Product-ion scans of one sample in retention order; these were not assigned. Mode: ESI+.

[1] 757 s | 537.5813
281.3368;162
282.3185;1000
283.3219;206
284.3245;45
299.3472;247

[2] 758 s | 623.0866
206.9980;79
287.9869;64
289.9795;105
290.9677;92
332.0021;147
352.0099;111
352.9893;67
374.0197;69
392.0311;67
394.0283;327
396.0287;107
412.0345;61
414.0363;159
416.0302;182
456.0525;139
458.0487;146
476.0605;313
478.0529;601
540.0845;1000
541.0891;129
558.0942;362
559.0997;61

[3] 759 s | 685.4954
109.0745;332
141.1454;391
163.1754;399
201.1907;340
302.1086;428
323.3264;365
376.3669;812
383.2277;362
440.2702;487
460.5303;413
496.3257;1000
497.3395;399
511.2525;347
552.4017;491
553.4084;517
601.5890;351
608.4702;701
609.4760;391
615.5976;642
636.3606;454
665.5742;520
682.3553;657

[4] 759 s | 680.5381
243.2314;48
377.3908;63
385.2337;45
439.2630;214
440.2667;57
495.3352;1000
496.3359;300
497.3395;108
551.4062;880
552.4095;320
553.3730;45
553.4102;64
607.4765;629
608.4824;231
609.4808;113
610.4822;83
663.5497;276
664.5494;176
665.5506;56
677.3945;62
677.5183;122
678.4986;50

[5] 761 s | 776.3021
167.0803;173
223.0928;247
225.0757;73
281.0903;70
285.0518;123
286.0479;73
297.1210;57
299.1035;497
300.1048;129
301.1084;54
355.1205;1000
356.1178;241
357.1189;133
359.0779;399
360.0788;155
371.1507;282
372.1521;94
373.1456;117
415.0967;54
429.1509;137
430.1505;132
445.1787;78

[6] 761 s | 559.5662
134.0374;557
153.1580;873
177.1152;591
183.1286;825
184.1261;517
185.1819;1000
204.9331;658
229.2434;691
237.1852;644
245.1135;564
259.1758;651
273.0677;577
288.1989;678
318.0541;611
355.1889;557
361.1393;624
366.2405;537
502.5396;604
539.0401;557
542.7376;792
557.1445;517
557.4927;718

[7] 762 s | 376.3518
105.0462;664
111.0934;785
115.1051;604
121.0922;741
135.1147;707
138.1080;595
139.1073;1000
143.0825;940
150.1220;638
152.0912;733
169.1265;630
201.1516;595
246.1332;595
255.1105;587
273.0755;647
279.2166;974
304.2111;776
318.1234;759
332.3419;690
333.2910;664
357.2021;587
374.3491;638

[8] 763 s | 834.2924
223.0945;206
225.0766;126
281.0887;62
285.0470;134
297.1277;119
298.1183;46
299.1049;528
300.1030;87
301.0998;57
303.0679;54
355.1204;1000
356.1178;242
357.1166;138
359.0788;159
360.0785;96
371.1515;298
372.1480;65
373.1356;111
415.0908;47
429.1469;171
430.1466;79
445.1857;52

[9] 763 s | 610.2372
167.0784;424
221.1132;146
239.1266;541
240.1286;125
241.1275;66
267.0348;127
281.0913;91
285.0516;467
286.0517;116
287.0417;98
299.1056;377
300.1057;152
301.0957;65
303.0591;104
339.3376;109
355.1180;1000
356.1223;333
357.1144;194
373.1332;67
401.0402;123
415.0958;115
419.0529;147

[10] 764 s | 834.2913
223.0930;420
224.0964;62
225.0742;150
281.0895;129
282.0903;78
285.0474;165
297.1212;83
299.1056;620
300.1053;142
301.1012;68
303.0663;91
355.1194;1000
356.1192;383
357.1154;193
359.0770;266
360.0747;68
371.1542;364
372.1531;172
373.1427;114
374.1352;61
429.1476;246
445.1833;63

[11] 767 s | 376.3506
97.0815;584
123.0586;539
149.0795;1000
151.1765;694
157.0146;467
173.0863;506
201.0774;487
205.1491;493
215.1752;656
219.2322;584
229.1130;623
230.1101;630
255.1698;513
291.2672;442
297.2836;850
306.1917;721
319.2215;487
343.2687;461
360.2358;526

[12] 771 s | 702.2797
167.0792;124
223.0944;302
224.0967;122
225.0744;314
267.0434;96
281.0913;86
285.0498;313
297.1239;95
299.1032;741
300.1035;100
303.0569;99
341.0650;150
355.1203;1000
356.1242;337
357.1193;181
359.0822;322
360.0870;138
371.1572;163
372.1565;89
373.1400;133
376.3768;106
429.1515;194

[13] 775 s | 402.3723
95.0608;778
115.0885;727
117.0894;846
140.9242;641
140.9775;684
141.1239;1000
152.0510;590
153.0761;607
158.8991;590
171.0493;624
177.0741;701
203.1733;821
213.1345;624
298.0747;624
366.2436;624
399.3540;812
400.3777;975

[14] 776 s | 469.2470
95.0618;733
108.0533;593
118.1047;780
123.0601;713
125.1150;653
127.1299;706
184.1990;699
217.1397;646
239.1645;733
253.2467;693
261.1827;613
287.2237;660
294.2601;613
297.1360;613
302.2040;740
305.0743;753
305.1762;586
309.2073;1000
353.1847;613
405.3039;633
424.2906;613
467.3836;593

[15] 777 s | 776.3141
167.0797;151
223.0935;310
225.0710;200
239.1287;80
281.0841;103
285.0463;214
299.1044;492
300.1029;160
341.0663;88
355.1205;1000
356.1198;321
357.1163;253
359.0810;352
360.0807;183
361.0775;104
371.1550;197
372.1611;112
373.1383;160
375.1253;83
429.1500;209
430.1284;84
445.1878;67

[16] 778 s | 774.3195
167.0791;159
223.0932;252
225.0734;98
267.0352;90
270.2794;91
285.0517;289
286.0484;94
297.1224;95
299.1066;583
300.1071;161
303.0636;118
355.1208;1000
356.1221;519
357.1194;224
359.0819;355
360.0779;146
361.0770;91
371.1574;342
372.1527;113
373.1461;144
429.1531;212
445.1895;104

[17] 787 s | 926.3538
167.0784;223
223.0979;162
224.1093;127
225.0694;108
285.0397;238
297.1234;175
299.1047;358
300.1127;182
301.0955;231
341.0634;211
355.1203;1000
356.1201;200
357.1196;320
359.0801;417
360.0834;340
361.0823;120
371.1493;551
372.1669;162
373.1404;217
374.1429;143
429.1566;203
431.1457;104

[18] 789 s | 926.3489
167.0737;135
223.0938;224
225.0735;107
225.0919;172
281.0883;81
285.0490;117
286.0470;77
299.1060;373
300.1028;93
301.0976;141
341.0730;132
355.1185;1000
356.1174;338
357.1158;243
359.0775;328
360.0723;133
361.0746;85
371.1484;491
373.1396;99
429.1443;245
430.1455;129
445.1791;186

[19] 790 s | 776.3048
167.0770;89
223.0914;214
225.0758;138
285.0489;310
299.1023;371
300.1049;137
301.0954;113
304.0643;70
355.1165;1000
356.1180;316
357.1092;106
359.0745;377
360.0720;158
362.0873;67
371.1488;192
372.1596;85
373.1360;192
429.1389;227
430.1447;77
431.1360;78
445.1779;67
447.1822;99

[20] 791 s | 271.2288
98.0709;95
122.0780;42
140.1237;95
150.1072;41
158.8099;46
167.1399;163
168.0916;51
168.1250;265
169.1250;42
170.1394;42
195.1680;53
205.0776;42
207.1762;226
225.1890;1000
226.1765;236
231.1807;48
253.1645;44
269.1900;42

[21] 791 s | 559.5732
95.0977;466
123.0549;393
173.1096;393
179.1371;388
187.1009;406
191.1445;438
195.1158;397
197.1230;397
198.0883;493
218.0137;383
225.0981;461
252.2017;479
265.0830;383
265.1617;397
283.3114;553
344.2009;365
522.3356;383
523.5473;443
525.4104;457
541.1625;383
557.1551;361
557.5249;1000

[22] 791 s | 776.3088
167.0780;112
223.0937;275
224.0916;74
225.0678;77
281.0886;149
285.0460;242
286.0472;74
299.1049;399
300.1042;138
341.0574;130
355.1189;1000
356.1241;436
357.1250;95
359.0779;428
371.1486;222
372.1522;74
373.1359;76
374.1319;137
429.1483;280
430.1494;118
431.1525;120
445.1767;75

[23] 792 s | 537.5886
107.0980;47
177.1901;67
235.1734;42
281.3342;136
282.3199;1000
283.3163;195
299.3450;170
300.3519;79
349.0757;41
461.3384;57
535.5411;46

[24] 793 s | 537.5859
123.0366;59
124.1082;74
141.1473;72
171.0422;92
177.1246;76
191.2023;58
202.0848;60
217.1163;79
222.1444;55
237.1024;63
251.1734;72
281.3358;339
282.3209;1000
283.3225;210
285.2721;66
299.0957;62
299.1213;56
299.3474;329
330.1929;63
381.3466;87
390.2139;57
503.3738;57

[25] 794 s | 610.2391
147.0824;96
149.0685;104
167.0781;286
221.1189;170
239.1272;506
240.1289;161
269.0145;85
281.0880;74
285.0522;384
286.0443;105
287.0443;70
299.1019;203
300.1011;164
303.0688;80
345.0203;87
355.1204;1000
356.1225;359
358.1059;99
401.0374;146
415.0924;85
419.0539;106
420.0481;70

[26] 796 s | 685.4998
163.0793;568
199.0820;574
217.1290;645
221.1215;610
225.0841;568
260.0842;509
271.2957;551
311.3196;574
332.0678;533
360.3670;580
373.1961;503
495.3239;627
497.3597;610
553.4218;651
564.5507;651
615.5936;657
616.5784;770
665.5430;586
682.3506;900
682.5748;633
683.4313;1000
683.6586;657

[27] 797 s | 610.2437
109.1066;98
149.0620;132
167.0770;315
221.1125;145
225.0732;108
239.1289;447
267.0331;104
269.0077;92
284.0571;108
285.0491;440
299.1028;445
300.1187;187
303.0677;103
355.1223;1000
356.1306;390
357.0885;189
357.1215;253
371.1587;99
373.1246;111
403.1054;97
415.0858;176
419.0546;173

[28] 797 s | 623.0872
269.9647;159
289.9793;114
290.9789;107
291.9738;126
352.0170;163
352.9947;99
374.0227;115
414.0203;96
414.0444;115
416.0401;146
456.0640;199
458.0454;200
476.0364;112
476.0732;178
477.0681;100
478.0601;539
540.0828;1000
541.0884;178
558.0929;267
559.1176;119
567.3013;98
620.5308;124

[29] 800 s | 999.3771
167.0782;115
223.0943;189
239.1272;94
285.0487;113
297.1227;95
299.1015;454
300.1031;99
341.0635;102
355.1194;1000
356.1192;353
357.1162;220
359.0781;448
360.0789;139
361.0750;98
371.1536;572
372.1509;199
373.1371;154
429.1466;380
430.1470;143
431.1458;135
445.1794;174
446.1816;87

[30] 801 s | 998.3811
167.0778;75
223.0934;158
225.0743;64
239.1280;65
285.0478;124
299.1027;396
300.1042;87
341.0628;74
355.1190;1000
356.1196;327
357.1161;147
359.0785;372
360.0785;130
361.0796;69
371.1530;457
372.1512;144
373.1404;124
429.1477;388
430.1487;130
431.1450;90
445.1804;162
446.1827;68

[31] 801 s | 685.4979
157.1113;359
176.0875;356
197.0925;342
225.0606;403
233.0949;356
261.2042;342
263.1915;336
379.2291;356
404.4069;410
441.2710;339
473.2366;329
473.5008;336
496.3319;915
497.3174;363
497.3624;400
552.4203;420
553.4100;464
553.4481;390
609.4835;1000
615.5605;417
665.5488;471
682.4870;458

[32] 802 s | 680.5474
383.1982;49
439.2643;194
440.2667;49
495.3370;1000
496.3386;289
551.4048;701
552.4047;393
553.4019;65
563.5348;52
591.3363;47
607.4747;600
608.4749;325
609.4855;72
663.5428;379
664.5429;246
665.5554;87
677.4870;48

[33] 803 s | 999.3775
167.0780;71
223.0936;143
225.0741;82
285.0484;111
297.1236;92
299.1031;369
300.1034;110
341.0633;72
355.1189;1000
356.1196;342
357.1170;213
359.0779;365
360.0793;111
361.0762;104
371.1532;431
372.1544;175
373.1406;143
429.1491;375
430.1497;141
431.1477;98
445.1833;178
446.1872;73

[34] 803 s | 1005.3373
223.0928;244
285.0528;230
299.1020;592
300.1049;223
301.1007;393
355.1183;729
356.1199;883
357.1165;1000
358.1190;462
359.0780;483
360.0808;373
361.0748;348
371.1522;395
372.1520;393
373.1479;591
374.1476;252
429.1495;364
430.1461;328
431.1453;496
432.1461;321
447.1780;296
1003.3872;987

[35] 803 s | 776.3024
223.0940;193
239.1244;66
285.0461;184
297.1252;64
299.1025;425
300.1001;147
301.1032;68
303.0674;74
341.0644;80
355.1176;1000
356.1172;231
357.1176;130
359.0790;300
360.0786;129
371.1549;335
372.1532;62
373.1310;123
415.0874;67
429.1483;186
430.1480;75
431.1412;82
445.1793;73

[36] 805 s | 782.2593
223.0930;484
224.0970;357
225.0737;400
285.0545;271
286.0504;325
287.0428;252
299.1056;490
300.1050;384
301.1025;875
302.1151;217
355.1125;612
356.1223;599
357.1236;1000
358.1235;485
359.1070;230
360.0854;331
361.0783;677
362.0768;293
371.1613;287
372.1525;416
373.1484;409
431.1437;275

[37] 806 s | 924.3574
167.0815;155
221.1115;146
223.0963;209
225.0729;100
239.1290;281
285.0505;220
297.1198;92
299.1006;362
303.0615;90
355.1179;1000
356.1189;347
357.1158;161
359.0770;490
360.0815;102
371.1499;310
372.1506;130
373.1382;145
415.0956;112
429.1528;281
430.1491;164
431.1462;106
535.0594;142

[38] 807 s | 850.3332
167.0798;161
223.1001;244
224.0952;219
225.0743;120
285.0450;158
297.1203;178
298.1291;187
299.1036;299
300.1074;152
301.0981;192
303.0623;131
355.1181;1000
356.1165;341
357.1169;363
359.0787;465
371.1465;560
372.1544;175
373.1561;143
429.1554;270
430.1412;187
445.1843;145
447.1871;107

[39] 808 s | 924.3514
149.0627;104
167.0773;293
223.0913;198
225.0718;208
239.1282;249
285.0473;208
297.1224;159
299.1026;463
300.1020;157
355.1167;1000
356.1174;386
357.1174;194
359.0749;448
360.0800;146
371.1476;380
372.1529;114
373.1391;163
415.0940;125
429.1466;362
430.1485;103
445.1814;210
536.0350;92

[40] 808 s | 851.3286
167.0809;61
223.0912;151
267.0379;73
269.0148;61
285.0482;150
297.1195;122
299.1023;492
300.1033;213
303.0572;89
341.0713;50
355.1184;1000
356.1228;220
357.1206;213
359.0719;256
361.0685;97
371.1531;424
372.1476;120
373.1355;79
429.1390;154
430.1467;63
431.1352;120
447.1759;79

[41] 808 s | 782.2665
167.0726;395
223.0964;516
224.1006;321
225.0789;426
281.0801;292
285.0518;448
286.0486;363
287.0459;314
299.1012;1000
300.1055;480
301.1010;700
355.1207;538
356.1212;424
357.1128;957
358.1161;700
359.1119;471
361.0751;350
363.0654;361
372.1546;563
374.1452;390
375.1250;321
432.1501;352

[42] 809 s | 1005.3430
223.0937;245
299.1028;474
300.1036;466
301.0985;281
355.1184;630
356.1193;688
357.1157;765
358.1142;408
359.0786;419
359.1152;292
360.0796;237
361.0722;413
371.1523;481
372.1527;221
373.1477;440
374.1483;235
375.1258;261
429.1469;207
431.1440;344
432.1461;324
447.1839;268
1003.3819;1000

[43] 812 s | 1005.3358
223.0915;256
285.0499;201
298.1281;203
299.1049;432
300.1006;225
355.1188;667
356.1187;1000
357.1180;873
358.1209;405
359.0821;397
360.0829;280
361.0717;472
371.1501;451
372.1595;312
373.1545;497
375.1344;244
429.1422;394
430.1513;412
431.1529;361
505.1642;198
506.1761;172
1003.3839;901

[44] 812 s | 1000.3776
167.0751;71
223.0918;152
225.0718;80
285.0499;103
297.1209;86
299.1018;341
300.1015;146
341.0641;70
355.1175;1000
356.1169;294
357.1159;236
359.0777;493
360.0764;198
361.0727;118
371.1503;383
372.1540;182
373.1367;106
429.1458;360
430.1452;171
431.1462;104
445.1781;142
446.1791;102

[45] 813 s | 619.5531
108.1070;131
200.1000;127
201.1536;121
249.1862;129
266.2072;169
289.9855;176
332.0005;214
334.0101;135
376.3673;193
394.0245;419
412.0410;139
414.0430;139
416.0303;303
456.0502;492
458.0507;117
476.0523;168
478.0515;315
540.0804;1000
558.0936;265
559.5851;257
617.5048;126
617.5524;202

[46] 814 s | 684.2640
149.0638;109
167.0767;203
221.1127;190
225.0719;461
239.1253;905
269.0127;127
285.0507;116
299.1033;438
341.0659;275
343.0533;126
355.1174;583
356.1190;209
357.1182;184
359.0749;1000
360.0735;308
361.0763;233
401.0415;122
419.0606;149
420.0536;98
429.1467;416
430.1389;175
431.1448;173

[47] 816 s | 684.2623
149.0645;147
167.0781;369
223.0923;93
225.0721;443
239.1265;575
240.1272;123
285.0488;187
299.1022;347
300.1032;100
341.0649;274
342.0662;97
355.1175;553
356.1178;155
357.1158;126
359.0766;1000
360.0778;298
361.0754;197
419.0521;143
420.0506;85
429.1461;514
430.1477;209
431.1428;146

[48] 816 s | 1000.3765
223.0935;192
239.1229;124
285.0479;160
299.0992;390
300.1057;94
341.0626;79
355.1173;1000
356.1183;391
357.1156;210
359.0782;480
360.0750;101
361.0808;88
371.1513;543
372.1524;213
373.1327;122
429.1444;422
430.1489;166
431.1404;139
445.1796;201
446.1805;99
447.1800;83
503.1817;85

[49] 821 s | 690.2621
167.0783;265
225.0727;312
227.0701;240
239.1259;453
240.1275;336
241.1259;328
299.1019;203
301.0988;222
343.0627;274
355.1191;264
356.1180;328
357.1173;424
358.1161;359
359.0765;451
360.0758;519
361.0746;1000
362.0743;537
363.0762;278
430.1458;265
431.1448;524
432.1460;419
433.1455;217

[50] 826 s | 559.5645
117.0644;703
133.1093;635
173.1023;746
179.1781;635
181.1035;610
182.1523;796
183.0867;644
197.1831;619
206.9130;865
247.1258;669
267.1589;686
273.2033;652
295.1803;881
313.2415;678
323.2183;610
329.1926;669
401.0833;728
463.1780;703
499.4142;1000
500.3024;728
557.4438;906
557.5545;635

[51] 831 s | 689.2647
149.0646;212
167.0775;420
169.0729;234
225.0743;485
227.0709;261
239.1265;859
240.1305;323
241.1230;393
285.0486;212
299.1020;261
343.0589;225
355.1157;369
356.1200;325
357.1115;496
359.0778;979
360.0742;485
361.0744;1000
362.0736;399
429.1510;396
430.1461;249
431.1486;663
432.1459;417

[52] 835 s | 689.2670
167.0776;410
223.0896;243
225.0685;292
227.0733;486
239.1260;642
240.1257;341
241.1247;204
299.0995;257
301.0992;254
341.0616;211
342.0613;268
343.0588;457
355.1167;391
356.1119;236
357.1101;438
359.0749;816
360.0752;729
361.0746;1000
362.0747;227
430.1432;486
431.1452;641
432.1447;363

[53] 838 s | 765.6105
101.0857;1000
133.0031;723
158.9809;461
166.0837;569
196.0250;590
216.9505;590
218.9664;467
232.0316;431
233.1078;872
278.1058;436
387.0805;431
401.1731;461
402.3437;436
427.0551;426
442.0399;502
443.1804;513
494.1264;451
497.1411;426
591.0651;482
733.5945;805
735.6246;533
749.1058;472

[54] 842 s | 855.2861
131.0244;352
167.0738;480
216.9357;373
216.9557;621
226.9864;748
299.1008;342
303.0536;537
308.0031;349
313.0718;336
345.0584;608
355.1140;796
356.1161;1000
357.1164;863
358.1027;453
359.0951;369
360.0718;614
377.3159;336
390.8678;342
419.0528;362
447.1859;383
737.4717;366
852.6526;379

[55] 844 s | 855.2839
184.9136;308
216.9501;1000
223.0962;395
225.0715;596
226.9843;959
227.0661;311
251.0690;422
286.0467;448
298.0540;326
299.1028;930
300.0966;427
303.0563;323
311.0481;739
356.1172;997
357.1102;578
358.1221;407
359.0695;613
372.1529;349
387.0636;480
429.1476;392
430.1430;558
851.6569;544

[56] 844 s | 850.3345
149.0591;108
167.0828;124
223.0933;249
225.0750;102
281.0976;108
299.1061;319
303.0606;191
355.0770;88
355.1216;1000
356.1259;290
357.1231;201
359.0707;390
360.0779;241
361.0816;87
371.1510;501
372.1534;182
373.1375;111
374.1329;98
429.1499;332
430.1608;118
431.1481;95
447.1776;111

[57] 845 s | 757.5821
149.0005;183
158.9828;230
216.9513;1000
217.1298;161
218.9531;208
226.9812;948
232.9281;401
233.2012;176
294.9761;228
352.9462;428
362.9674;452
420.9408;268
429.0268;157
430.9727;159
456.2493;168
488.9467;249
493.2412;153
539.2563;156
556.9355;178
691.6007;263
715.5942;189
755.5549;156

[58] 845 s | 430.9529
149.0177;66
158.9574;68
158.9830;1000
162.0678;52
168.0247;73
170.0821;105
173.1017;57
175.0599;65
183.1304;56
209.0078;60
225.0173;52
226.9814;486
227.9819;67
241.2575;59
268.1689;69
286.1108;71
373.2811;53
387.2136;65
387.3400;71
429.2294;71
429.2977;112
429.3656;77

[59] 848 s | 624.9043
158.9866;122
216.9498;141
218.9476;75
226.9799;267
478.0521;66
540.0774;123
622.1110;1000
623.1122;199

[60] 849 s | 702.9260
158.9840;175
226.9817;1000
227.9890;46
294.9802;54
362.9761;131
430.9696;49

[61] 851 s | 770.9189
158.9845;141
226.9824;1000
227.9843;73
294.9753;56
362.9769;254
430.9779;176

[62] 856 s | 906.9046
96.9364;99
156.0651;129
158.9829;144
216.9480;76
220.9889;62
226.9798;1000
227.9807;83
273.1393;64
294.9824;113
297.0380;67
335.1820;66
352.9504;77
362.9733;394
430.9658;447
437.2328;64
498.9695;158
566.9604;83
655.1983;84
702.9777;64
769.4824;75
776.6117;83
788.1317;69

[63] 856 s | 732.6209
109.1146;42
149.1527;41
226.9787;46
239.2675;78
322.3452;43
589.5908;196
590.5995;56
591.6089;1000
592.6158;392
593.6189;82

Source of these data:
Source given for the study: Colostethus panamansis
Mass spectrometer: maXis
Sample: extract: ethyl acetate; medium: R2A broth; setting: dorsal skin
Project: 3D molecular cartography of the Panamanian rocket frog Colostethus panamansis (Dendrobatidae)
MassIVE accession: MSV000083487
